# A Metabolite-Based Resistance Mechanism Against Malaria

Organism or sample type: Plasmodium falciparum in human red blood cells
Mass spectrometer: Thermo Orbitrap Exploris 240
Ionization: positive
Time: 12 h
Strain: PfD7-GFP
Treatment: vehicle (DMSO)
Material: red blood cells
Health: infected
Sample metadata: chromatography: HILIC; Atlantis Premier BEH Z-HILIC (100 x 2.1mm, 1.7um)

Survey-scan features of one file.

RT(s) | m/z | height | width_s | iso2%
895 | 842.888 | 1.3e5 | 28 | -
895 | 759.150 | 1.2e5 | 11 | -
895 | 857.768 | 1.1e5 | 12 | -
895 | 889.291 | 9.2e4 | 18 | -
895 | 897.700 | 7.7e4 | 15 | -
896 | 757.702 | 2.0e5 | 17 | -
896 | 838.608 | 1.8e5 | 6 | -
896 | 758.550 | 1.5e5 | 5 | -
896 | 894.466 | 1.4e5 | 32 | -
896 | 799.736 | 1.3e5 | 5 | -
896 | 754.997 | 1.2e5 | 6 | -
896 | 886.761 | 9.6e4 | 6 | -
896 | 795.893 | 8.7e4 | 7 | -
896 | 793.315 | 6.8e4 | 9 | -
897 | 796.737 | 2.7e5 | 7 | -
897 | 796.157 | 2.6e5 | 15 | -
897 | 794.947 | 2.4e5 | 16 | -
897 | 756.599 | 2.2e5 | 7 | -
897 | 838.497 | 2.0e5 | 8 | -
897 | 846.605 | 1.7e5 | 6 | -
897 | 844.108 | 1.7e5 | 6 | -
897 | 843.055 | 1.7e5 | 7 | -
897 | 805.740 | 1.5e5 | 9 | -
897 | 842.943 | 1.5e5 | 17 | -
897 | 794.104 | 1.4e5 | 25 | -
897 | 794.631 | 1.4e5 | 14 | -
897 | 758.500 | 1.2e5 | 7 | -
897 | 888.822 | 1.1e5 | 14 | -
897 | 836.552 | 9.9e4 | 8 | -
897 | 803.473 | 9.3e4 | 6 | -
897 | 845.441 | 7.1e4 | 4 | -
898 | 887.349 | 2.8e5 | 7 | -
898 | 796.421 | 2.7e5 | 11 | -
898 | 797.948 | 2.2e5 | 7 | -
898 | 688.501 | 1.5e5 | 8 | -
898 | 885.521 | 1.2e5 | 20 | -
898 | 795.682 | 1.1e5 | 15 | -
898 | 886.408 | 1.1e5 | 9 | -
898 | 836.274 | 7.6e4 | 7 | -
899 | 846.997 | 2.0e5 | 11 | -
